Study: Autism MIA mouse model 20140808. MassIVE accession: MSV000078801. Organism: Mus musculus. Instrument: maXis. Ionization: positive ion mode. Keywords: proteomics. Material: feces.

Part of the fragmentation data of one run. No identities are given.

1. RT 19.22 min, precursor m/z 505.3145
strong (>30%): 141.0966 172.1702 215.1080 227.7620 229.1535 270.1700 365.4231 387.1129 431.7361 432.4595 453.1786 477.0194 503.2749 505.3118

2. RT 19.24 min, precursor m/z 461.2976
strong (>30%): 325.0868 459.3242 461.2941
medium (5-30%): 144.0476 266.1680 304.1606 321.0018 341.1740 376.4519 410.1483 423.1931 426.9442 431.2031 451.0982

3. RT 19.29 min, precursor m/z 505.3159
strong (>30%): 107.0918 147.1161 157.0983 213.1672 217.1982 332.0828 386.9250 442.6579 459.2263 460.0447 484.6714 503.2751 503.3073 505.3138

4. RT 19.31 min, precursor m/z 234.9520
strong (>30%): 146.0327 149.0735 161.0530 170.0942 177.0041 177.9233 185.0350 191.0771 192.0927 194.0429 203.0433 204.9363 216.9394 228.0498

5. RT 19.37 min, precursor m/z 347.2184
strong (>30%): 87.0999 135.1192 147.1168 225.0939 253.1916 277.0039 295.0976 308.0567 313.1101 316.6629 323.1856 329.2141 332.6770 334.1402

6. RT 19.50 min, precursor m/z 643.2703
strong (>30%): 131.0229 261.1443 272.1411 293.1171 298.1153 335.1336 407.7520 463.8270 464.8425 569.1010 599.2838 640.7809 641.4794 641.6368

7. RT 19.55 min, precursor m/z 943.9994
strong (>30%): 137.0538 167.1096 247.0970 272.0457 273.1882 401.2092 421.3542 530.1490 650.1209 727.6328 729.7476 744.1057 867.3528 943.9881

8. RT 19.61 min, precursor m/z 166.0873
strong (>30%): 83.0126 114.9898 123.0386 124.9767 125.9796 132.9622 133.9821 134.9736 139.0044 142.9832 144.0379 149.0711 157.0458 163.9654

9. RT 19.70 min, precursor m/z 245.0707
strong (>30%): 58.9497 124.9961 145.0300 153.0212 165.0196 171.0372 176.0778 182.0446 182.9283 183.0275 189.0513 204.0604 206.9966 227.0566

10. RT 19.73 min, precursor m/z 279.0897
strong (>30%): 194.0419 203.0479 225.0859 227.0561 231.0498 245.0681 279.0902
medium (5-30%): 92.8711 145.0685 176.0401 235.9424 239.1033 261.0126 268.0627

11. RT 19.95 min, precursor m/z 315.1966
strong (>30%): 176.9407 225.0958 256.1269 258.9092 260.1394 267.0543 267.1615 268.1352 272.0917 276.9062 278.1370 279.0896 294.9174 295.0977

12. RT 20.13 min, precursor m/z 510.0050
strong (>30%): 147.0833 199.0979 283.1906 323.1610 401.1380 437.2404 450.2458 452.1211 463.2363 464.2401 481.2400 483.4510 495.2612 505.9072

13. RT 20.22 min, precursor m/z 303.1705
strong (>30%): 106.0592 112.9583 147.1184 187.0200 194.0489 206.9824 241.1568 243.1340 244.1179 253.0208 260.1296 263.1336 270.1471 292.1521

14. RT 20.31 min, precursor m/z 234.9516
strong (>30%): 105.0366 109.0972 133.9801 149.0690 154.0405 175.0627 185.0308 197.0355 198.0798 200.9511 205.1132 209.9564 213.0715 216.9389

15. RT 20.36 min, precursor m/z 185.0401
strong (>30%): 97.9697 98.9618 106.9646 124.9713 133.9790 133.9984 142.9805 145.1164 145.9549 152.0605 161.0986 162.0768 163.9668 179.0791

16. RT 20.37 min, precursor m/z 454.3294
strong (>30%): 110.0768 145.1068 156.0793 220.1799 233.0680 281.1431 295.2111 389.0597 392.4715 399.0935 413.7525 447.1331 452.1252 454.3297

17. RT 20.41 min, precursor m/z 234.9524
strong (>30%): 90.1190 129.0705 139.0629 147.0172 164.0802 173.0793 174.0634 175.1047 193.0289 195.1419 198.9298 214.1146 216.9509 234.9484

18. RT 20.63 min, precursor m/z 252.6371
strong (>30%): 116.0927 136.1150 167.0813 175.0940 181.9267 193.0632 198.9177 206.0594 213.1060 216.9403 219.1158 223.1197 234.9507 239.9357

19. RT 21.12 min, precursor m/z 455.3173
strong (>30%): 169.0819 181.0536 187.1072 237.0738 260.0625 303.2146 322.2036 384.2426 397.8361 405.7427 415.2340 427.9062 446.1916 453.3055

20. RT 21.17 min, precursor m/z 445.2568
strong (>30%): 255.1445 445.2565
medium (5-30%): 107.0815 189.1335 191.0388 256.1300 257.1749 259.0661 309.2296 314.8893 326.7235 375.1172 431.1616 443.3130

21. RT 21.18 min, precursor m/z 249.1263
strong (>30%): 123.1137 160.1107 183.0522 198.9393 201.0299 213.1090 215.1127 216.0684 226.0276 227.1050 236.0736 238.1219 240.1259 249.1301

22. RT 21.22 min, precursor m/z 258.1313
strong (>30%): 130.0096 138.0005 199.1012 207.0367 211.1339 213.1012 215.0582 217.1120 222.1130 224.1153 226.1207 235.1255 249.1247 258.1346

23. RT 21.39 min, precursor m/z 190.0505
strong (>30%): 116.0462 144.0447 158.0324 162.0515 168.0307 176.0412
medium (5-30%): 84.9238 140.0589 147.0555 164.9751 166.0598 170.0139 179.0574 180.0646

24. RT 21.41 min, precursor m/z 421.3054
strong (>30%): 123.1160 149.0568 213.1585 230.1509 251.1773 309.1434 345.2676 351.1813 367.2270 369.2402 387.2512 391.1097 400.1787 419.2805

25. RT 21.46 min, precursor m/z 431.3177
strong (>30%): 135.1196 145.1070 163.0581 180.9468 199.1429 230.0817 269.1091 272.2136 381.1585 396.3034 400.0876 410.1933 413.3034 429.2639

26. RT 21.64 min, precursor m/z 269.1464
strong (>30%): 96.0870 152.9883 178.1037 185.9069 187.8013 188.1067 211.1455 228.1179 233.1217 249.0890 251.1992 256.1173 260.1422 269.1426

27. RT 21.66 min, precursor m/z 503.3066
strong (>30%): 145.1018 171.1227 225.1643 227.1768 432.7317 435.8561 447.1407 467.3230 474.7369 483.2356 487.2018 496.0040 500.3712 501.2920

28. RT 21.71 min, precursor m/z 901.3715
strong (>30%): 901.3715
medium (5-30%): 147.0463 298.1395 309.1819 332.1265 358.1728 374.3372 506.3188 507.1782 554.2712 595.1841 671.1830 833.8762 871.8220

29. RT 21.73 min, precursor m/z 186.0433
strong (>30%): 101.9492 116.9708 124.0334 136.0155 142.9789 147.0457 156.0062 157.0511 161.0634 162.0895 166.9553 170.9696 173.9989 175.0259

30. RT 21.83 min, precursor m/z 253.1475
strong (>30%): 105.0685 149.0446 152.0674 156.0970 163.1417 180.0863 195.0891 198.9303 199.0719 216.9381 218.1193 231.1020 234.9498 235.9569

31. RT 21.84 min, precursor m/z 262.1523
strong (>30%): 133.1113 137.1074 140.0191 154.0476 155.0488 163.0654 194.8891 221.9654 224.1273 234.9460 236.8976 252.9165 253.1379 260.1393

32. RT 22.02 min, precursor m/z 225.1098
strong (>30%): 115.9021 131.0524 138.0029 144.0022 148.9329 157.0783 184.9713 185.9774 189.0390 200.0640 204.0843 204.1203 223.0600 225.1105

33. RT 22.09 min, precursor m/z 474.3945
strong (>30%): 147.0775 187.1534 199.1594 203.1442 203.1771 226.2159 291.1627 292.2188 384.2424 431.2795 445.7782 447.2925 464.0408 474.3902

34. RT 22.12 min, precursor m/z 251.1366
strong (>30%): 136.9304 162.0842 183.0981 198.9260 206.0679 207.0910 208.0249 214.1144 221.0686 227.0090 234.9483 234.9962 244.1396 251.1360

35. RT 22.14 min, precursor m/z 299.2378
strong (>30%): 123.8650 134.9471 136.9329 185.0945 219.9291 238.1098 239.1762 249.0977 252.0919 253.1295 253.1538 258.8422 259.1163 260.9804

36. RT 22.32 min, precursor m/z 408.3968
strong (>30%): 122.9618 237.1048 269.9383 312.9557 320.2887 343.0723 353.2431 377.0957 379.0341 379.1231 386.7379 391.3691 392.0545 408.3952

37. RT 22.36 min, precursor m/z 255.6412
strong (>30%): 123.0344 158.0568 161.1339 186.0751 190.0947 198.9351 205.0447 213.1017 214.9166 221.0925 230.9301 233.0376 234.9393 236.9491

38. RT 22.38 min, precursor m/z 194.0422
strong (>30%): 110.1046 130.0187 149.0275 153.9539 155.0240 164.0284 168.1807 169.0767 173.0403 180.0542 185.0403 186.0397 191.9385 194.0437

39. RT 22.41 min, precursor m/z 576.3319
strong (>30%): 117.0675 122.0307 273.0930 320.1260 345.2223 402.9318 433.0797 441.2198 455.3124 507.1823 545.7324 568.1998 569.3095 576.3268

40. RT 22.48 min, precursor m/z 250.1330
strong (>30%): 151.0488 156.0629 198.1362 198.9269 216.9323 220.0260 223.1224 228.0977 230.9399 232.1183 234.9458 235.0235 241.1310 250.1319

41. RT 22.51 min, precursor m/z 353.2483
strong (>30%): 110.1047 199.1428 204.0921 232.1219 277.2724 310.0952 314.8367 318.9462 319.0677 320.0836 332.8951 339.1132 347.6800 349.9119

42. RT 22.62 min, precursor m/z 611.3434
strong (>30%): 180.1042 207.0741 305.1793 367.0706 380.3121 398.9901 497.2346 527.2643 531.1021 550.5880 591.3073 608.2162 609.3430 611.3368

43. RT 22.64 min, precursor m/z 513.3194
strong (>30%): 137.0663 175.1124 211.1424 284.1077 304.0284 367.2416 369.1187 419.1771 450.3082 454.1180 457.2336 469.2565 469.6513 505.2758

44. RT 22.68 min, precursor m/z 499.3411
strong (>30%): 121.0814 183.1249 199.1566 384.6635 391.3690 395.0816 401.2314 422.2527 423.1276 425.6632 455.2395 455.3184 465.2753 499.3363

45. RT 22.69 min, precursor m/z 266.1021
strong (>30%): 106.0736 163.0401 203.1017 216.0538 216.1035 224.1154 225.0929 234.1120 243.0133 243.1072 243.1270 248.0921 248.9415 263.1370

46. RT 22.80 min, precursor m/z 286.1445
strong (>30%): 121.0420 133.0953 181.0845 185.0837 201.1032 207.1256 229.0691 232.1223 250.1315 262.1086 264.1185 280.1237 281.2530 286.1435

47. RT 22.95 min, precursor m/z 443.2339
strong (>30%): 94.1264 117.1404 124.0419 153.1086 155.0683 177.0489 211.1480 234.1098 245.1656 258.8640 261.1533 352.9750 403.2344 421.0964

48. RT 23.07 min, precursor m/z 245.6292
strong (>30%): 74.9361 133.0331 157.1004 160.1305 163.0676 168.0772 173.9642 192.1145 194.1261 202.0795 205.0926 215.1016 216.1129 234.1214

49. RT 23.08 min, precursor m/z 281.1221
strong (>30%): 125.1049 133.0606 135.1421 148.0578 202.9539 217.1068 224.1203 234.1208 243.1283 245.1179 249.1209 250.1251 251.1010 270.1299

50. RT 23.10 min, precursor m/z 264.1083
strong (>30%): 121.0418 139.1144 168.0979 175.0885 177.0859 192.9146 223.1173 225.1074 225.1790 228.9783 233.0067 234.1119 251.1294 254.1436

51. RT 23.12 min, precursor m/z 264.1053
strong (>30%): 119.0332 119.0831 130.1024 159.1131 180.0832 206.1138 212.1576 224.1222 232.1297 234.1184 238.2136 243.1182 244.9281 249.0446

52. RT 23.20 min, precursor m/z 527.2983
strong (>30%): 124.0155 169.0559 268.1373 310.0982 346.1389 402.4567 425.1873 453.0511 462.2337 488.3186 509.7601 520.1154 525.2813 525.6945

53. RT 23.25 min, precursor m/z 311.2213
strong (>30%): 121.1011 145.1019 150.0269 176.8984 191.1048 230.9297 261.9417 263.2725 276.2071 281.0929 289.6819 291.1211 293.2069 302.6746

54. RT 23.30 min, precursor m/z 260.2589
strong (>30%): 136.9350 157.1030 164.0978 173.9696 176.9538 201.0494 234.9559 236.1956 242.2464 247.2344 250.1003 252.1074 258.1418 260.2598

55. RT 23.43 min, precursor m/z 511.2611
strong (>30%): 229.0510 252.1013 253.0873 255.0651 281.0162 290.2135 443.6539 446.1284 447.2520 468.2715 473.7155 480.2773 508.2468 509.3515

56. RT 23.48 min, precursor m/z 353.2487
strong (>30%): 61.0909 109.0472 114.0684 158.8074 227.0090 259.1658 311.2197 315.2350 340.1901 341.6550 343.2004 351.2162 351.6580 353.2473

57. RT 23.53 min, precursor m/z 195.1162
strong (>30%): 67.9878 91.0538 120.9514 121.0748 148.9595 153.0129 158.9102 167.0377 174.9389 174.9728 174.9903 176.0320 179.1136 185.0349

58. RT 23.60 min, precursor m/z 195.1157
strong (>30%): 111.0184 113.9446 133.1115 134.9462 144.9441 149.1346 156.9613 170.9228 175.0943 175.9558 179.9931 183.9683 186.1078 195.1144

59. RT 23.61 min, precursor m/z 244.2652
strong (>30%): 223.1075 232.1281 244.2659
medium (5-30%): 142.0264 149.1298 152.9762 170.0738 193.0782 200.1093 201.1598 208.9671 212.1032 222.0517 235.1217

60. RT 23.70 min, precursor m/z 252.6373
strong (>30%): 110.0690 131.0887 185.0240 197.1300 198.9320 204.0235 208.0163 214.1143 216.9383 224.1257 230.9566 234.9441 241.0919 244.1302

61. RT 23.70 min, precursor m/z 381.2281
strong (>30%): 114.0322 134.1087 143.0825 175.0729 224.1271 318.1187 323.9044 330.1719 348.2130 358.2248 361.2759 362.2056 362.2289 379.2434

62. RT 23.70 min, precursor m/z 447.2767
strong (>30%): 123.0585 157.1067 157.8516 188.1556 229.1200 271.2014 281.1560 311.1214 353.2444 404.7135 412.3132 427.2949 429.2818 445.2421

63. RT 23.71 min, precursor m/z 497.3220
strong (>30%): 179.1108 179.1853 289.1505 411.9418 440.0298 441.7834 442.5067 448.9000 449.2540 451.2330 476.2936 484.2506 491.2769 497.3221

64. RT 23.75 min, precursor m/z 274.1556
strong (>30%): 167.2127 172.0946 173.0846 176.9383 178.0695 198.1311 222.1019 232.1189 235.9578 241.1349 245.1290 252.7144 257.9772 262.1459

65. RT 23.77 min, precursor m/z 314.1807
strong (>30%): 146.0892 181.0696 200.2078 223.1145 254.9826 263.1209 271.1461 273.8987 274.1160 276.9119 280.1123 295.0743 299.0532 303.6718

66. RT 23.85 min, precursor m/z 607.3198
strong (>30%): 148.0732 164.0724 166.0811 291.1705 292.1664 522.6806 591.6907 605.2894 605.7222
medium (5-30%): 99.0606 126.0981 211.1483 321.2454 479.7020

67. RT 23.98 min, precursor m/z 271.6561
strong (>30%): 147.1167 169.1049 176.0845 187.1053 187.1298 192.1174 214.1084 215.1192 224.1267 227.1758 233.1298 242.1427 253.1281 254.1034

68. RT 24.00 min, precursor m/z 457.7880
strong (>30%): 133.1042 161.1308 311.0473 313.3204 328.1656 417.2570 420.2724 423.3107 431.2575 440.2586 440.7899 445.9384 446.2734 450.9281

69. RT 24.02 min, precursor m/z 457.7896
strong (>30%): 355.2558 415.2368 417.2546 423.3228 429.2363 429.8815 430.2444 431.2702 440.7828 446.9227 447.2257 447.2662 448.2562 457.7834

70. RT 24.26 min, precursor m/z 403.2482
strong (>30%): 403.2437
medium (5-30%): 131.0847 136.0754 159.1106 163.0753 198.1434 235.1454 272.7345 289.1132 305.6843 342.1447 347.0380 354.1753 373.8401

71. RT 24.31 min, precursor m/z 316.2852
strong (>30%): 316.2845
medium (5-30%): 130.0367 197.0558 202.1505 228.1849 231.1017 233.0555 234.1313 244.1403 250.0374 258.1401 260.2097 275.1338 283.1232

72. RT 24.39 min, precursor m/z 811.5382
strong (>30%): 173.1341 345.2576 379.2113 403.2418 427.1986 429.2635 432.2791 803.2917
medium (5-30%): 205.1669 337.1310 395.2096 431.2771 643.3699 746.0757

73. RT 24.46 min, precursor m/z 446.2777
strong (>30%): 184.1324 204.0519 253.1979 284.2484 319.2032 373.2625 387.2178 393.2654 395.2920 398.2074 413.2962 416.2277 425.6996 428.2799

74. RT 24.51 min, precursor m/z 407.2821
strong (>30%): 135.1216 177.1206 187.1397 269.1313 305.1113 315.9592 332.8185 353.2461 354.2490 369.2438 371.2559 376.0698 379.2655 389.2694

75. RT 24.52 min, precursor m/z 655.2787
strong (>30%): 164.0673 271.0561 297.1237 298.2386 385.2798 411.1756 446.2394 447.2474 465.3351 475.1965 587.6589 598.2531 653.4133 655.2780

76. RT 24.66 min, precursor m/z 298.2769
strong (>30%): 107.0444 162.0437 208.0966 209.0788 216.0887 216.8376 232.9918 242.1397 258.0512 263.1238 268.1079 271.1523 280.2798 286.0436

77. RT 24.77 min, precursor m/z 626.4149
strong (>30%): 148.1161 231.1441 284.2895 394.1943 446.3413 465.2463 472.5647 481.2798 491.2286 508.2796 526.3785 589.2651 608.3991 609.2627

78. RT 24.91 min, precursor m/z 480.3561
strong (>30%): 125.0963 146.0977 147.1227 149.0372 241.0489 262.0693 329.0495 337.2334 356.2258 373.1144 412.3499 477.2773 478.3489 480.3493

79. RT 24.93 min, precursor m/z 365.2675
strong (>30%): 215.1192 270.1400 303.9589 312.1742 313.0391 325.1256 328.1803 333.0757 338.1354 353.3600 354.1117 354.1837 363.3157 365.2681

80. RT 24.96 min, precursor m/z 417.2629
strong (>30%): 46.9225 134.0972 220.0665 244.0868 297.0516 319.1446 330.2370 336.2443 344.1292 356.0604 368.1339 379.9628 411.2964 417.2607

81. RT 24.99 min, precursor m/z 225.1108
strong (>30%): 127.0092 127.0406 148.0821 156.9746 166.9606 169.0764 181.9479 183.0680 185.1293 186.0692 200.1026 207.9825 215.1075 225.1104

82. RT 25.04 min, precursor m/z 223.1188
strong (>30%): 133.8970 158.0716 166.9528 180.0514 181.0587 182.9364 197.9964 200.1036 201.1020 202.0148 203.1412 209.1104 214.1813 221.1484

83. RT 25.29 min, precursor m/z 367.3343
strong (>30%): 367.3331
medium (5-30%): 137.0912 175.1468 203.1103 215.1109 260.1299 272.1217 273.0208 325.0689 339.2998 347.0461 350.2920 352.8712 365.2239

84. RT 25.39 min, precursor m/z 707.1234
strong (>30%): 280.2585 299.0949 300.2854 318.2967 337.2448 355.2642 391.2826 632.4084 651.3832 652.3987 652.8648 660.3822 660.8857 684.6342

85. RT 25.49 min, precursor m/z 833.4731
strong (>30%): 429.2548 431.2765 632.4069 632.9146
medium (5-30%): 310.1229 355.2646 373.2729 422.1800 584.6312 629.3741 630.8830 633.4277 651.5348 829.5171

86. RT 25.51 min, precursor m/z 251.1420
strong (>30%): 148.9352 156.0805 173.0922 179.0922 193.1332 206.1095 213.0799 228.1430 233.0829 233.1290 234.9521 238.0114 241.1322 245.1473

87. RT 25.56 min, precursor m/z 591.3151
strong (>30%): 201.0608 301.1182 399.7487 402.1895 413.2532 414.2596 416.6814 448.2516 474.2823 530.5702 570.8188 589.2941 589.3800 591.3152

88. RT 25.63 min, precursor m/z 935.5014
strong (>30%): 477.1324 935.4984
medium (5-30%): 134.0259 148.0484 175.1545 191.0683 298.2723 309.1115 467.2371 493.2976 507.6610 712.9250 755.3646 932.4460

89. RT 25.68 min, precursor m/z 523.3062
strong (>30%): 147.0510 227.1440 350.2167 367.0934 375.6884 388.1344 396.6857 425.3966 442.5030 451.2121 483.2146 505.3461 511.3059 521.3107

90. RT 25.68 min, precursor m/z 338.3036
strong (>30%): 109.1012 136.9249 158.0717 207.0769 238.1312 256.1344 265.1454 283.1837 290.1255 306.1739 306.6704 307.1467 324.6781 338.3011

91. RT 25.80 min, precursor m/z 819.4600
strong (>30%): 244.1274 301.2131 323.1858 343.2780 383.2804 397.1849 411.1576 447.1623 488.0655 603.2783 681.2187 798.6385 799.3748 816.9659
